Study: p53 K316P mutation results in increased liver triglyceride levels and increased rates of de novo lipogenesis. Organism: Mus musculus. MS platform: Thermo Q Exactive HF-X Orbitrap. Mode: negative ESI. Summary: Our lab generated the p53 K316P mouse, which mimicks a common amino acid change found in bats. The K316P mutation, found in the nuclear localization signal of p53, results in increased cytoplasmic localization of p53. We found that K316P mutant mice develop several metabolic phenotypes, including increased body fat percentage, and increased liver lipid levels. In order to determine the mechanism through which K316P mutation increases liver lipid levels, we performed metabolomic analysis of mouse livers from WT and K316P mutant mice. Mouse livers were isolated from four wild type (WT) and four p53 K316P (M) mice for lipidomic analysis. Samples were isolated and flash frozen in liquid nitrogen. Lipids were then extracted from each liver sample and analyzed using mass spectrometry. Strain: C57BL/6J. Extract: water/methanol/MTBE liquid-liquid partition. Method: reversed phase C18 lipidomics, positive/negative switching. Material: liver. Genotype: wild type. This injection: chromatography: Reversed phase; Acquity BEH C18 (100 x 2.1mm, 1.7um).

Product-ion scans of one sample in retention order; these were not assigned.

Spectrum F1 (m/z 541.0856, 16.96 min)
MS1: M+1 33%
high [above 20% of base peak] at m/z 213.0139; 497.0951.
mid [5-20%] at m/z 144.9637; 195.0226; 255.7179; 257.0052.
low [below 5%] at m/z 52.0438; 273.8945; 407.6570; 433.9875.

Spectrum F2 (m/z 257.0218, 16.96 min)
high [above 20% of base peak] at m/z 213.0145; 216.9896; 228.9891.
mid [5-20%] at m/z 101.8610; 188.9973; 190.9919; 218.9343; 218.9568.

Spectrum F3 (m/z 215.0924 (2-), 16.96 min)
high [above 20% of base peak] at m/z 61.0075; 125.8721; 128.9945; 166.9920; 182.8612; 194.9870; 195.0056.
mid [5-20%] at m/z 68.2831; 82.4604; 82.8142; 112.9324; 205.5149.

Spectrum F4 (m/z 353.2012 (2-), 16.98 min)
high [above 20% of base peak] at m/z 96.9591; 353.2005.
mid [5-20%] at m/z 216.6390; 266.9863.
low [below 5%] at m/z 60.7544; 64.6761; 65.6458; 67.6838; 73.2387; 126.6334; 202.2909; 258.1613; 265.4791; 312.9904; 332.9897; 378.4787.

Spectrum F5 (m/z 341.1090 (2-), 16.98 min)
high [above 20% of base peak] at m/z 59.0128; 60.8854; 71.0127; 89.0233; 101.0233; 113.0236; 119.0343; 215.3045; 300.9894.
mid [5-20%] at m/z 60.8886; 60.9411; 88.9984; 118.1438; 161.0438; 172.9357; 179.0565; 254.9862; 320.9935.

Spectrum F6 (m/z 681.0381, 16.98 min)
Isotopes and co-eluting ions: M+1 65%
high [above 20% of base peak] at m/z 61.0063; 73.9484; 98.0746; 124.8289.

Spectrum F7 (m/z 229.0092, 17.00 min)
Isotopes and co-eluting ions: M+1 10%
high [above 20% of base peak] at m/z 229.0091.

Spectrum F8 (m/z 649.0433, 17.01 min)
high [above 20% of base peak] at m/z 218.8569; 649.0410.
mid [5-20%] at m/z 84.9940; 106.9939; 218.8363; 320.7953; 435.0219; 489.6934.

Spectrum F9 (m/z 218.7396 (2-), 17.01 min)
high [above 20% of base peak] at m/z 61.0143; 79.1523; 132.9905; 154.9924; 159.3968; 170.9868; 178.9923; 198.9806; 198.9986.
mid [5-20%] at m/z 77.4655; 77.7312; 108.9910; 190.9915; 201.1286.

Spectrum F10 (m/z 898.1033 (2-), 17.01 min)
high [above 20% of base peak] at m/z 129.4910; 131.4115; 158.9249; 207.7468; 220.1737; 227.2019; 679.9011; 1012.7266.

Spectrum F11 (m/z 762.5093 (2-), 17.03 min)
high [above 20% of base peak] at m/z 60.8385; 215.6757; 255.2332.
mid [5-20%] at m/z 53.1425; 87.4987; 95.3662; 180.7015; 338.1450; 757.8937.

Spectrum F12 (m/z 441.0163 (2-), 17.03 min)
high [above 20% of base peak] at m/z 96.9590; 441.0175.
mid [5-20%] at m/z 60.7201; 62.4933; 63.2687; 64.4923; 71.2469; 99.7836; 114.0895; 138.8455; 181.7888; 204.7446; 217.2363; 217.2603; 266.6972; 388.3552; 400.9827.

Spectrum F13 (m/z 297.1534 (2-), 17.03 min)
high [above 20% of base peak] at m/z 297.1528.
mid [5-20%] at m/z 183.0123; 256.9838; 276.9890.
low [below 5%] at m/z 56.0693; 60.8007; 64.3142; 69.0297; 70.2894; 73.3858; 111.8537; 190.9917; 198.5054; 216.0391; 216.0641; 248.9951.

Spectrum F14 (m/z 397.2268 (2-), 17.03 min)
high [above 20% of base peak] at m/z 96.9589; 397.2260.
mid [5-20%] at m/z 60.9543; 61.0107; 73.6986; 114.6780; 153.4203; 162.3416; 339.1985; 376.9849.

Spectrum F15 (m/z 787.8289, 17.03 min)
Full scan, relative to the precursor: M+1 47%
high [above 20% of base peak] at m/z 60.1423; 61.0050; 65.5505; 68.7645; 73.1331; 84.6396; 96.2792; 135.3505; 185.3215; 694.0933.

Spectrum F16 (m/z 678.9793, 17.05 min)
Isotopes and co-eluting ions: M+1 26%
high [above 20% of base peak] at m/z 166.9920; 314.9861.
mid [5-20%] at m/z 61.0151; 302.2425; 678.9824.
low [below 5%] at m/z 59.0389; 127.1200; 137.1548; 180.7784; 213.0474.

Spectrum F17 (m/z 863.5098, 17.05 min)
high [above 20% of base peak] at m/z 61.0090; 61.0121; 144.8458; 213.0153; 302.1885; 406.1258; 435.0199; 437.9413; 588.7025; 644.4388.

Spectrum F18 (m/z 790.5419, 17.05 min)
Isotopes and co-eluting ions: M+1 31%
high [above 20% of base peak] at m/z 60.7525; 87.2972; 99.6793; 139.7523; 154.7629; 167.0004; 216.6918.
mid [5-20%] at m/z 77.5448.

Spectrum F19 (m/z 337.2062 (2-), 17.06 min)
high [above 20% of base peak] at m/z 96.9590; 316.9805; 337.2060.
mid [5-20%] at m/z 216.6746; 266.9867.
low [below 5%] at m/z 60.7505; 63.1104; 88.1803; 99.7553; 198.9397; 218.2234; 296.9940; 302.1922.

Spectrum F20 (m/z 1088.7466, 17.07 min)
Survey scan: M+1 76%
high [above 20% of base peak] at m/z 101.0712; 143.1180; 155.0820; 157.1339; 159.1386; 169.0968; 186.1243; 197.1280; 208.1765; 256.2024; 637.5812; 893.6194; 1020.7968; 1088.7415.

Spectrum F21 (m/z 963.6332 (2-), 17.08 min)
high [above 20% of base peak] at m/z 210.0174; 216.9021; 225.1857; 227.2020.
mid [5-20%] at m/z 140.0509; 319.6113; 407.4410; 490.2257; 503.8465; 592.4151; 667.5682; 1161.6868.

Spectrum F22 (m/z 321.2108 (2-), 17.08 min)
high [above 20% of base peak] at m/z 96.9590; 321.2102.
mid [5-20%] at m/z 60.7384; 216.8774; 216.9029; 254.9846; 300.9897.
low [below 5%] at m/z 55.2578; 91.7163; 115.8764; 133.3586; 150.4330; 178.6328; 200.3548; 240.9898; 252.9889; 280.9841; 314.6356.

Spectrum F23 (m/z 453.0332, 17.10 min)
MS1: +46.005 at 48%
high [above 20% of base peak] at m/z 213.0135; 453.0355.
mid [5-20%] at m/z 69.9772; 112.9841; 119.0641; 143.0105; 154.0992; 182.0161; 239.0125; 316.2680.

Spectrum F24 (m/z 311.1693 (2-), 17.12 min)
high [above 20% of base peak] at m/z 311.1693.
mid [5-20%] at m/z 183.0120.
low [below 5%] at m/z 61.0091; 61.3476; 63.3367; 66.0255; 84.8038; 97.2003; 98.9550; 120.3772; 184.0195; 197.0269; 216.0104; 240.9883; 250.9916; 271.0020; 290.9830; 297.6975.

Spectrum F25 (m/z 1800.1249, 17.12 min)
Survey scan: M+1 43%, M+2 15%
high [above 20% of base peak] at m/z 181.0234; 193.0030; 284.8996; 302.1898; 328.6239; 550.8878; 915.4543; 1619.7029.

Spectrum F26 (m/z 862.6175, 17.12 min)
high [above 20% of base peak] at m/z 61.0076; 213.0137; 676.2723; 686.1334.

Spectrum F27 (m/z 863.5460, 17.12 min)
high [above 20% of base peak] at m/z 61.0062; 72.0919; 213.0134; 213.1517.

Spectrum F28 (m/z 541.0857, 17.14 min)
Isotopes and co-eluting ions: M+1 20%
high [above 20% of base peak] at m/z 213.0141; 497.0956.
mid [5-20%] at m/z 195.0238.
low [below 5%] at m/z 218.2497; 257.0039.

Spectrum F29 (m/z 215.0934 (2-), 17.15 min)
high [above 20% of base peak] at m/z 125.8724; 128.9950; 153.1270; 166.9921; 182.8602; 194.9876; 195.0062; 217.9470; 217.9716.
mid [5-20%] at m/z 50.2184; 88.7718; 90.8500; 102.0935; 116.9949; 157.5197; 159.1284; 179.5983.

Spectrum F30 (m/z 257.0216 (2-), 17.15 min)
high [above 20% of base peak] at m/z 213.0142; 214.9315; 214.9575; 216.9899.
mid [5-20%] at m/z 60.4897; 60.6139; 60.9646; 61.2064; 70.3478; 72.9481; 87.0079; 95.2179; 123.2877; 146.2207; 163.5079; 195.5493; 228.9889; 236.9979.
